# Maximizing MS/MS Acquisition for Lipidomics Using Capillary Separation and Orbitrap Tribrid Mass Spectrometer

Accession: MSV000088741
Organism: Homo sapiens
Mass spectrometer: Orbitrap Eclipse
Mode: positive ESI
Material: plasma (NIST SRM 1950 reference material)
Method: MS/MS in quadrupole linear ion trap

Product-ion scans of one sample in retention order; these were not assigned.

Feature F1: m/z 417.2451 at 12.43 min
119.142[100.00],120.085[66.94],121.100[18.87],133.034[1.38],135.077[2.90]
136.112[1.85]

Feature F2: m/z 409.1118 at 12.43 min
56.959[3.67],69.006[7.38],71.062[4.30],82.918[6.42],85.063[5.44]
111.066[3.89],121.125[7.50],123.114[16.78],133.149[6.18],137.082[3.32]
143.074[10.55],147.052[4.86],161.022[3.53],165.095[3.30],181.056[4.72]
184.777[4.25],202.187[9.48],202.950[5.92],210.865[4.80],218.972[4.62]
226.921[5.22],229.015[100.00],231.044[7.56],243.030[4.54],245.090[9.69]
248.905[3.83],270.948[91.24],273.207[3.50],289.117[4.83],306.912[4.02]
345.355[3.55],349.057[11.50],375.274[3.44],381.119[4.57],390.918[4.40]
391.368[6.45]

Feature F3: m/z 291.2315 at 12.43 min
56.019[3.46],56.937[15.12],59.067[4.35],66.977[5.60],68.919[5.90]
71.028[6.10],73.959[3.35],83.029[3.43],85.073[8.50],89.101[3.41]
95.044[13.96],105.011[17.26],107.016[6.39],109.113[10.82],121.031[100.00]
123.073[10.22],133.005[5.94],135.162[6.38],145.017[3.78],147.048[3.46]
149.083[5.14],151.168[6.99],161.185[4.28],163.088[6.92],165.016[15.48]
175.043[7.98],179.081[5.29],189.125[3.20],197.011[37.37],203.129[4.43]
212.890[5.52],230.819[3.84],243.197[24.30],249.044[5.93],263.095[4.54]
273.145[17.31]

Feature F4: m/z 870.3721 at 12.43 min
120.986[11.05],123.024[11.37],205.005[14.88],206.099[13.99],215.831[15.14]
225.016[10.86],242.851[17.08],247.265[12.94],286.125[16.00],324.982[11.72]
326.309[11.43],354.923[13.95],358.129[10.49],364.276[14.16],415.191[10.48]
437.105[43.99],438.102[51.03],439.455[15.59],440.297[32.54],453.274[20.56]
454.353[29.79],454.978[100.00],455.329[52.69],456.050[81.98],456.414[35.79]
515.058[11.06],520.207[14.40],604.211[11.12],619.788[20.92],621.065[23.61]
669.369[13.78],678.151[16.88],729.330[10.01],788.448[13.99],810.077[21.24]
852.495[20.30]

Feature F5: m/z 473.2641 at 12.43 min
59.012[100.00],69.068[1.16],74.048[5.76],88.005[6.91],102.014[2.18]
119.090[15.27],120.040[1.22],123.093[3.30],129.168[1.21],133.059[4.69]
134.972[1.06],155.992[1.29],185.141[1.17],210.831[1.00],216.174[1.39]
249.039[1.16],258.922[1.76],260.932[1.29],271.155[1.44],284.889[1.91]
292.943[1.93],323.145[1.34],331.226[1.15],346.115[1.14],399.879[1.16]
413.210[1.84],437.166[1.80],446.030[1.13],455.147[2.38]

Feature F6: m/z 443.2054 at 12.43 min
73.027[2.94],90.977[3.26],119.129[100.00],120.114[4.39],121.085[2.09]
122.934[2.02],133.049[5.79],135.029[1.29],137.029[1.50],149.063[6.56]
166.994[5.90],221.098[20.54],238.070[1.17],239.088[27.25],240.901[1.03]
280.948[1.29],285.000[3.88],299.109[7.58],354.896[1.12],355.289[1.61]
425.243[1.61]

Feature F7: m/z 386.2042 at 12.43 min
72.948[11.61],74.089[7.03],90.983[11.13],92.037[4.21],95.107[2.01]
99.093[3.44],100.138[2.72],102.092[2.18],119.004[100.00],120.027[54.49]
123.145[1.88],135.122[1.91],149.093[12.54],149.975[5.29],167.083[5.68]
168.007[5.30],202.165[2.19],218.977[2.08],221.149[9.64],221.942[14.75]
225.020[46.04],225.963[38.87],227.113[4.41],228.012[7.48],239.104[17.86]
240.020[23.21],282.021[2.79],296.063[6.74],298.958[1.89],299.289[2.37]
299.935[13.44],314.064[2.04],327.052[5.95],340.108[2.46],351.257[1.77]
369.183[2.34]

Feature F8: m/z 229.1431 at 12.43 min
42.929[12.10],54.978[42.44],56.992[27.51],66.959[14.16],68.989[66.61]
70.966[9.04],72.975[9.74],81.007[15.07],83.099[26.11],88.047[20.40]
95.048[38.80],97.072[14.46],100.078[100.00],101.014[14.32],105.057[18.03]
108.127[60.60],109.089[42.38],110.090[8.70],111.115[12.56],113.089[8.21]
114.107[24.07],115.106[28.75],119.046[10.55],123.033[19.12],133.059[8.60]
135.052[7.50],141.085[12.84],145.028[17.52],147.035[11.91],151.061[38.14]
158.974[16.31],171.097[12.79],173.070[15.62],183.071[10.01],187.196[7.39]
211.007[11.72]

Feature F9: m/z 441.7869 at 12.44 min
61.966[6.52],81.003[15.76],84.024[5.04],99.016[11.07],102.125[59.91]
111.030[3.63],116.082[4.06],119.053[52.59],120.028[29.96],123.069[47.29]
143.183[11.32],158.963[5.86],162.170[5.50],176.036[7.57],184.096[22.69]
201.997[42.11],216.072[100.00],234.161[37.38],245.278[6.00],250.262[3.88]
264.785[6.19],284.223[11.40],284.701[45.17],285.293[5.35],291.142[9.41]
312.778[3.93],323.976[4.86],327.087[4.72],335.126[7.50],347.691[3.55]
353.130[5.44],371.827[5.37],391.661[9.98],392.126[4.98],414.419[3.74]
441.789[53.56]

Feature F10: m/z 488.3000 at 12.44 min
57.966[4.25],68.982[2.01],72.957[1.97],74.049[85.40],75.073[23.94]
84.967[2.82],96.995[1.99],99.065[7.56],101.976[12.15],107.071[2.09]
109.019[1.99],110.881[2.67],117.077[2.50],119.029[100.00],120.087[43.70]
121.050[8.97],123.099[3.63],129.031[2.20],133.117[8.65],135.133[24.32]
136.092[7.50],145.139[1.92],147.081[2.31],235.168[2.17],281.161[3.09]
282.221[2.41],321.066[1.82],338.984[3.70],353.298[1.76],395.220[2.86]
416.276[3.12],417.171[6.66],430.274[1.75],465.926[1.71],472.240[2.53]
473.139[2.04]

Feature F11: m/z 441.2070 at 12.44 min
57.033[3.15],58.937[3.88],87.060[2.33],91.119[2.21],99.003[17.52]
100.071[3.99],102.062[11.79],111.121[2.14],117.051[2.17],119.063[100.00]
120.156[59.62],123.085[12.01],124.034[2.66],133.101[3.32],158.967[2.57]
184.052[2.33],185.227[2.65],192.999[1.83],202.182[6.24],216.096[8.92]
217.205[3.27],226.000[1.84],228.097[1.95],234.205[4.53],240.107[1.79]
261.171[1.89],284.162[3.45],285.116[6.33],334.902[3.86],335.275[13.45]
347.739[1.99],353.111[7.25],371.143[2.43],389.290[3.42],424.148[2.66]
425.185[2.05]

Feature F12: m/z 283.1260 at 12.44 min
54.950[10.96],56.995[1.77],69.046[1.65],83.077[1.11],87.977[34.67]
107.089[1.47],119.074[8.58],135.071[1.96],142.060[100.00]

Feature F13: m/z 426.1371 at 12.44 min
56.987[11.41],58.952[21.77],71.027[6.70],80.980[7.45],86.987[6.55]
100.966[28.00],102.068[19.47],123.120[28.37],125.027[8.98],125.975[6.96]
132.914[12.49],156.017[8.27],184.058[12.55],185.003[6.93],201.977[8.59]
203.033[7.50],225.114[10.17],228.957[100.00],231.017[7.31],255.776[9.17]
271.053[84.38],276.965[13.75],285.304[11.21],287.740[7.28],289.124[13.20]
291.104[6.24],302.119[11.26],349.114[14.36],354.158[19.13],355.153[12.93]
366.085[14.33],373.248[17.55],390.434[18.77],391.317[7.30],408.010[18.40]
409.305[11.16]

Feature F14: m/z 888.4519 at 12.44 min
80.887[22.56],82.928[6.31],84.980[7.31],119.107[100.00],123.116[9.37]
134.938[9.67],146.030[10.50],146.969[6.47],177.076[8.76],178.835[9.26]
196.910[23.29],237.089[8.34],256.315[15.42],284.287[10.19],284.907[7.32]
312.075[9.99],415.380[11.95],437.209[10.82],439.679[6.84],457.096[18.42]
473.509[8.38],494.942[9.93],552.776[14.22],578.667[8.14],585.178[5.83]
594.329[6.03],601.085[7.85],629.203[10.13],634.307[7.40],701.034[11.61]
754.408[12.13],780.384[5.89],781.351[8.01],810.460[6.45],820.665[6.63]
866.041[13.38]

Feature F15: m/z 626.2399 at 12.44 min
101.006[36.84],119.132[30.03],166.831[20.48],168.981[12.43],197.169[22.86]
201.975[16.71],214.123[49.90],221.103[18.81],222.906[11.72],223.991[14.84]
227.029[46.19],227.846[11.65],238.931[23.68],240.208[11.27],241.131[48.24]
280.318[16.74],295.014[11.68],296.200[13.73],297.174[14.56],299.052[14.37]
300.829[20.14],301.180[20.31],335.062[12.79],354.925[12.57],356.982[17.20]
359.244[14.22],371.156[16.99],372.057[14.10],373.056[14.21],438.043[28.30]
526.260[11.28],555.073[92.09],555.558[30.64],593.517[11.89],610.230[16.82]
611.238[100.00]

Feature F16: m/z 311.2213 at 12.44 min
56.964[9.00],68.978[11.94],73.052[7.81],84.026[8.16],86.098[7.20]
91.092[7.32],97.117[4.75],112.052[45.46],123.045[2.57],130.957[7.06]
133.011[2.47],141.076[6.71],160.990[12.25],164.044[6.35],165.176[2.36]
168.976[31.98],171.041[2.67],179.042[2.45],185.049[2.43],197.104[16.67]
199.159[18.74],221.104[15.22],222.102[24.68],225.066[8.09],225.909[9.28]
227.019[100.00],231.116[3.16],238.188[2.51],238.953[9.05],239.286[4.28]
240.065[31.15],248.987[3.16],267.120[3.00],277.268[3.30],293.842[2.79]
294.252[2.58]

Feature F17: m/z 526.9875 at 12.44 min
84.036[16.10],87.991[18.91],102.076[100.00],113.046[46.94],119.032[23.32]
123.145[59.41],129.079[13.11],140.965[13.26],164.889[25.68],173.132[13.27]
184.216[33.04],202.085[52.10],203.206[16.32],245.062[15.12],284.261[37.95]
284.730[16.47],285.125[15.64],311.327[14.27],314.142[15.85],326.043[19.28]
334.673[26.74],335.239[23.78],375.722[34.32],376.377[39.21],378.830[14.44]
393.875[14.20],403.407[14.41],406.874[33.11],414.885[14.98],427.017[13.94]
456.817[15.15],460.427[19.85],476.219[18.04],476.774[21.58],485.286[28.86]
509.285[25.53]

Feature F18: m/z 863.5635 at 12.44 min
80.891[3.02],123.946[2.81],125.107[3.00],184.045[2.45],200.914[2.80]
241.963[2.26],272.100[2.65],284.231[2.55],308.041[3.41],327.214[3.80]
329.157[2.93],376.122[2.62],409.440[2.21],410.939[2.23],437.163[100.00]
438.244[32.50],439.081[6.83],439.390[7.67],451.283[13.81],453.288[4.78]
470.668[2.85],485.119[2.10],486.453[2.11],495.898[3.22],504.341[2.17]
515.950[3.03],517.711[2.02],548.942[2.12],551.891[3.58],616.134[2.09]
702.776[4.77],716.612[2.21],721.278[3.19],755.396[2.17],775.040[2.04]
785.367[3.80]

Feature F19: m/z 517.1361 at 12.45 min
60.048[2.47],62.013[3.49],85.060[4.67],86.100[11.24],88.034[2.62]
95.064[2.03],100.140[2.48],102.099[100.00],104.006[19.65],119.042[35.23]
120.101[9.07],121.017[2.74],123.109[3.63],134.957[5.64],184.187[2.95]
202.064[1.93],209.964[2.46],221.111[4.12],222.043[3.41],225.025[1.88]
228.987[2.20],238.986[3.63],240.194[3.99],280.716[3.07],284.997[1.79]
338.216[1.80],379.908[2.44],384.059[1.81],407.109[1.82],417.217[2.56]
470.181[2.95],472.144[6.44],490.067[2.77],500.195[2.18],501.132[2.70]
501.462[2.03]

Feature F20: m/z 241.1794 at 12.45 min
54.977[37.89],56.931[100.00],66.993[29.76],69.006[87.89],71.081[25.68]
81.000[42.47],82.988[69.14],85.055[22.08],91.098[20.08],93.094[21.97]
94.909[46.76],97.122[35.71],98.992[14.71],105.076[19.03],107.104[31.94]
109.124[68.13],111.085[42.36],112.946[14.70],121.047[50.47],123.056[37.49]
135.095[44.38],139.126[19.12],149.051[29.99],153.014[15.15],157.166[13.93]
158.987[17.58],163.116[17.06],181.079[29.27],184.847[14.19],185.184[20.12]
195.063[18.85],198.883[24.77],205.149[14.15],212.990[31.40],222.916[22.03]
223.285[36.95]

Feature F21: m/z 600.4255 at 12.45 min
87.037[5.99],88.086[4.71],88.964[8.39],102.058[5.17],119.109[100.00]
120.103[23.62],123.013[18.03],125.071[4.73],133.148[8.59],135.068[5.66]
179.202[6.62],184.063[8.43],186.106[61.28],187.187[65.38],201.215[12.60]
213.913[4.64],216.005[10.69],225.196[5.79],254.159[4.56],279.157[4.90]
284.844[11.27],344.979[4.92],362.190[4.37],368.013[4.88],409.483[5.16]
421.965[7.90],434.325[5.47],437.162[8.29],438.193[4.59],448.430[5.07]
449.442[5.36],502.662[6.24],541.235[5.03],552.635[6.08],565.484[5.26]
583.277[10.99]

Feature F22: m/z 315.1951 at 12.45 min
54.977[66.26],56.985[5.32],68.968[1.46],71.019[1.42],73.081[1.17]
79.000[5.17],81.045[35.60],83.050[1.21],84.992[2.34],91.051[100.00]
92.047[62.30],95.047[1.76],97.061[1.53],99.031[9.80],99.951[2.54]
106.994[2.57],109.058[1.85],110.946[1.56],123.097[3.34],125.070[1.26]
135.143[1.42],139.157[1.41],148.952[49.78],149.982[33.81],152.993[4.77]
202.061[1.86],216.160[1.74],225.063[83.25],226.061[2.68],227.846[1.54]
229.193[1.22],242.060[1.62],246.147[1.26],253.999[1.37],279.142[1.78]
296.109[1.72]

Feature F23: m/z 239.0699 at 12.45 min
44.968[49.06],54.948[14.55],56.947[60.65],58.969[10.09],66.964[12.21]
68.986[33.85],71.068[13.12],73.039[36.06],81.031[34.17],83.058[24.88]
85.094[13.45],91.032[68.31],93.089[13.17],95.080[40.83],97.032[22.48]
105.004[44.12],107.031[12.27],109.033[41.53],111.062[14.00],119.051[18.83]
121.053[26.83],123.126[48.45],125.101[10.17],133.005[30.09],137.049[25.24]
146.956[16.64],151.109[19.02],161.048[12.58],163.031[21.15],165.003[29.18]
175.049[11.09],179.070[22.46],183.130[16.83],193.049[21.10],211.056[14.13]
221.116[100.00]

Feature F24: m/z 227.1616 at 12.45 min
42.925[1.21],55.008[100.00],56.953[5.38],66.976[1.44],68.997[3.89]
71.079[2.04],73.011[19.48],79.052[1.16],81.037[2.77],83.048[44.92]
85.019[2.48],93.070[1.61],95.097[4.44],97.051[2.86],100.070[1.10]
104.996[1.11],107.008[2.96],109.040[3.55],111.127[1.26],120.017[1.30]
121.117[3.03],123.051[3.31],134.981[2.01],141.132[2.95],142.893[1.46]
148.900[1.43],151.140[2.05],153.041[1.47],169.112[4.26],171.040[1.88]
181.097[1.14],185.062[1.32],199.080[2.54],208.900[2.07],209.201[3.40]

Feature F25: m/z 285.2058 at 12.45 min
54.973[27.70],57.011[57.95],67.013[100.00],69.038[25.27],71.015[23.01]
80.985[38.82],83.067[17.30],85.016[84.59],88.049[24.29],91.087[11.30]
95.055[59.79],97.104[11.70],98.998[51.44],105.009[11.13],107.041[11.63]
111.101[12.41],113.134[31.88],118.982[20.82],123.137[25.69],136.992[13.00]
142.009[19.03],143.058[22.54],144.064[37.55],145.039[13.00],148.914[17.36]
159.949[40.48],160.990[12.93],183.015[15.45],197.084[12.73],202.136[15.26]
211.035[19.70],215.973[25.31],225.121[21.70],257.101[13.89],267.109[21.17]
268.949[22.61]

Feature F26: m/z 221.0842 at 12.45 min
54.990[1.74],56.914[5.97],59.024[2.28],69.020[2.17],73.053[12.57]
74.991[4.89],79.022[2.34],81.049[3.90],83.076[2.13],91.092[17.10]
92.994[10.44],95.106[4.69],97.096[1.96],105.071[4.06],107.114[3.52]
109.072[4.61],111.087[2.40],117.085[2.98],121.135[5.08],123.042[3.55]
125.124[1.78],135.101[3.63],137.132[1.87],139.104[2.46],145.026[3.60]
149.001[100.00],163.046[4.56],164.957[2.36],167.065[3.11],176.969[8.69]
181.103[3.70],195.085[2.42],205.136[5.02],208.163[2.69],209.015[9.75]
211.072[1.72]

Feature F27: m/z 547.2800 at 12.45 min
58.028[1.52],68.935[1.51],84.006[2.27],87.082[2.52],87.997[3.50]
89.054[2.16],100.115[2.04],116.099[5.81],119.073[12.29],120.118[3.36]
121.024[4.28],123.003[7.73],129.122[1.82],129.932[1.50],132.162[1.46]
133.032[100.00],134.088[47.14],136.036[1.81],137.119[1.41],161.167[1.78]
168.933[1.80],218.128[1.62],230.921[2.13],241.112[2.01],293.984[1.74]
332.109[1.57],415.067[2.47],428.428[1.72],437.278[3.39],488.147[1.45]
491.567[1.63],498.676[1.46],502.400[2.16],503.014[1.54],512.451[1.81]
530.186[2.16]

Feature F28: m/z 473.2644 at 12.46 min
59.001[2.06],59.998[31.42],61.013[4.86],69.000[2.33],73.009[1.45]
97.069[1.23],106.879[1.25],110.940[1.58],111.991[1.37],119.058[100.00]
120.034[32.42],120.881[1.49],129.084[2.26],132.978[5.75],134.030[1.22]
135.033[8.48],136.030[5.88],143.169[1.03],149.018[1.08],172.051[1.81]
189.066[1.53],282.149[1.80],416.150[4.60],429.198[1.55],439.140[1.19]
457.209[1.84],458.181[4.96]

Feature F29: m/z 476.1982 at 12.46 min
73.006[32.79],84.063[21.55],95.000[20.51],102.067[34.57],123.086[51.90]
149.036[27.86],166.951[41.02],170.133[18.80],184.099[20.95],202.087[100.00]
221.086[30.93],223.121[21.20],225.142[45.41],226.040[21.92],227.066[44.19]
228.146[30.96],238.938[28.08],240.152[33.45],241.060[49.22],242.202[20.98]
285.196[40.38],295.035[20.29],296.060[20.50],297.156[34.42],298.035[42.26]
299.987[27.73],300.951[59.18],302.058[41.41],334.713[36.96],335.094[21.07]
345.050[24.52],371.197[25.20],372.220[59.13],385.105[19.76],412.118[45.12]
443.396[23.36]

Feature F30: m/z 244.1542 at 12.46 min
54.961[87.30],56.921[5.67],69.048[3.82],71.044[3.19],73.041[23.71]
81.066[5.03],83.111[100.00],85.004[17.52],95.056[7.39],103.036[5.63]
109.143[3.60],112.053[10.13],113.943[4.13],118.956[4.59],125.101[2.67]
130.130[5.07],131.871[11.00],135.037[5.72],141.897[3.47],144.042[2.74]
155.936[2.64],157.851[4.49],159.979[41.55],162.179[3.16],167.145[3.39]
168.099[2.62],169.930[6.31],180.115[5.95],188.035[14.89],191.222[3.22]
198.222[3.14],212.183[3.74],214.061[3.83],215.894[9.05],216.214[10.73]
226.125[8.53]

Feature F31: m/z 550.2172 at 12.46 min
72.972[11.23],91.068[11.70],138.980[19.38],149.013[32.54],150.032[16.25]
151.041[13.12],166.976[13.45],221.056[29.74],222.100[28.78],223.158[46.12]
224.024[11.24],225.018[54.98],225.924[20.64],226.234[15.06],226.941[49.49]
228.073[13.76],239.055[53.47],240.129[65.09],241.052[100.00],242.003[15.16]
287.052[14.61],295.071[22.56],296.197[24.24],296.964[29.20],298.038[50.10]
299.997[16.25],300.940[16.53],302.052[18.53],313.004[11.69],355.810[11.84]
356.275[10.66],370.335[10.53],371.187[10.25],372.161[46.75],437.091[21.83]
535.079[10.89]

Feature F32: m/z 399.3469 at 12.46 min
54.898[2.26],56.983[5.38],58.028[2.12],68.956[2.25],71.014[4.34]
83.009[3.02],84.008[2.82],88.112[11.85],100.990[4.59],102.050[5.08]
107.077[3.14],111.102[8.56],112.041[3.17],117.017[2.09],119.079[100.00]
120.043[41.82],123.136[4.79],129.064[7.28],133.114[4.28],135.074[5.60]
143.964[2.16],146.965[4.29],155.090[1.91],200.098[3.38],212.958[5.18]
213.911[2.99],221.158[4.73],249.265[2.20],267.038[2.25],273.034[3.17]
300.199[2.42],319.282[2.62],329.133[2.10],347.121[4.52],354.258[2.47]
365.107[4.07]

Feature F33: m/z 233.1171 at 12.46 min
54.906[30.50],58.968[47.14],69.020[61.16],71.022[35.02],79.078[22.32]
80.959[37.79],83.034[26.83],85.103[23.51],92.981[39.15],95.120[68.45]
105.083[47.97],107.096[44.43],109.040[40.56],119.059[25.29],121.018[69.37]
122.947[23.43],131.080[35.27],133.126[42.16],135.073[61.07],145.069[67.96]
149.184[26.69],157.014[25.40],159.054[50.31],163.028[38.68],173.044[48.49]
175.189[24.49],177.026[74.35],177.911[23.20],186.991[61.25],188.979[25.98]
190.961[47.20],204.905[30.03],205.228[25.38],215.096[100.00],217.080[23.15]
218.029[23.48]

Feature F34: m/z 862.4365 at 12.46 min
81.105[13.76],107.979[15.34],119.074[100.00],121.066[19.02],122.917[18.82]
135.160[34.08],167.000[18.37],190.154[15.11],228.103[16.83],253.975[17.19]
357.124[18.54],367.021[16.35],391.363[15.17],413.719[13.21],415.186[34.59]
436.045[18.02],447.102[27.54],455.153[45.21],510.844[16.77],554.168[14.81]
573.527[23.46],598.653[17.90],602.983[15.48],624.221[25.51],626.880[14.27]
670.518[19.98],688.634[17.26],714.226[13.49],741.211[14.88],746.434[16.96]
760.535[18.16],765.194[14.27],797.196[13.62],817.172[15.01],826.311[15.75]
845.407[16.59]

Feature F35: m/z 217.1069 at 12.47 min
56.966[1.10],76.962[18.71],95.121[100.00],105.051[14.86],121.076[1.24]
125.030[1.45],135.014[1.08],140.931[32.47],159.039[1.18],161.053[1.26]
163.029[1.18],177.136[1.33]

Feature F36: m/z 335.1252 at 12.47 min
55.947[4.34],57.057[9.57],84.990[4.42],88.117[5.57],97.096[3.67]
107.035[4.88],109.089[3.27],110.061[3.54],115.105[3.31],120.837[3.94]
123.054[20.25],124.061[29.44],133.134[3.92],135.958[100.00],143.157[3.61]
144.885[3.16],148.981[10.77],165.106[5.35],175.022[3.45],184.112[2.95]
196.865[4.06],199.098[3.74],201.841[3.74],203.043[3.13],238.199[4.46]
254.125[3.71],255.235[8.33],273.115[3.33],275.805[4.33],278.251[2.80]
281.955[3.01],283.193[6.03],294.945[24.56],301.294[4.86],318.323[4.45]
319.056[3.19]

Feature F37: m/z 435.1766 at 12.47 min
68.990[4.04],82.975[2.40],87.058[2.53],98.974[17.19],102.095[5.02]
108.026[4.39],119.124[95.65],120.153[100.00],121.059[25.24],122.091[4.10]
123.079[9.99],129.025[2.52],130.024[2.50],131.038[2.41],135.009[26.81]
136.075[32.13],137.077[11.51],146.990[3.93],148.982[3.89],184.181[3.14]
202.124[6.35],203.063[2.27],211.014[3.55],257.151[3.78],266.945[5.45]
283.354[2.24],283.986[4.07],284.692[4.26],323.158[7.42],335.243[2.34]
375.224[3.06],379.237[4.79],399.069[2.47],399.385[3.40],417.396[3.13]
418.103[4.36]

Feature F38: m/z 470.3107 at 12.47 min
57.987[6.46],74.059[42.26],88.068[100.00],95.048[6.65],119.131[41.89]
121.164[3.12],123.152[7.84],132.924[7.04],142.097[4.59],148.025[4.05]
169.158[4.69],175.054[5.98],193.054[4.06],202.127[4.03],219.140[3.95]
223.170[3.23],232.005[3.23],243.169[5.24],258.171[9.37],287.888[7.22]
302.278[3.18],302.893[4.23],307.384[3.32],322.325[11.82],331.260[3.11]
355.125[7.10],372.268[3.61],379.324[3.27],391.337[3.99],395.328[3.50]
401.112[7.95],403.440[3.66],419.097[5.33],437.111[4.87],439.060[7.29]
454.294[9.38]

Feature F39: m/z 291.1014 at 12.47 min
57.047[17.96],58.968[11.00],81.067[12.18],94.996[9.80],97.090[6.77]
101.074[94.87],105.021[4.45],111.006[10.56],119.034[4.76],121.096[12.12]
123.067[100.00],131.092[7.23],135.072[6.05],137.125[4.76],138.975[4.37]
148.913[18.82],151.106[6.23],159.006[7.45],163.061[9.55],165.001[12.28]
173.115[8.47],177.078[5.04],191.096[5.31],193.071[7.71],197.048[9.39]
200.952[4.91],202.039[14.26],205.081[4.86],208.965[4.46],209.268[8.31]
219.072[10.89],232.951[9.23],237.105[15.03],247.177[7.25],265.192[6.73]
275.140[21.55]

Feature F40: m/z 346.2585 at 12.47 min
62.007[8.76],67.011[15.86],81.001[15.92],82.971[9.17],84.067[10.59]
85.019[28.73],86.096[9.65],86.894[13.24],94.945[9.85],97.103[7.73]
99.014[47.77],101.003[8.28],102.071[100.00],107.910[16.94],109.021[11.21]
113.119[19.37],121.151[15.87],123.109[38.24],124.989[11.54],127.978[7.08]
134.925[7.18],143.017[7.33],145.009[33.97],149.056[13.50],157.039[11.29]
163.092[17.10],181.198[22.08],185.032[7.33],189.003[18.38],199.090[11.84]
202.085[11.72],240.090[11.74],246.017[92.08],285.287[7.57],300.243[10.44]
327.971[7.79]
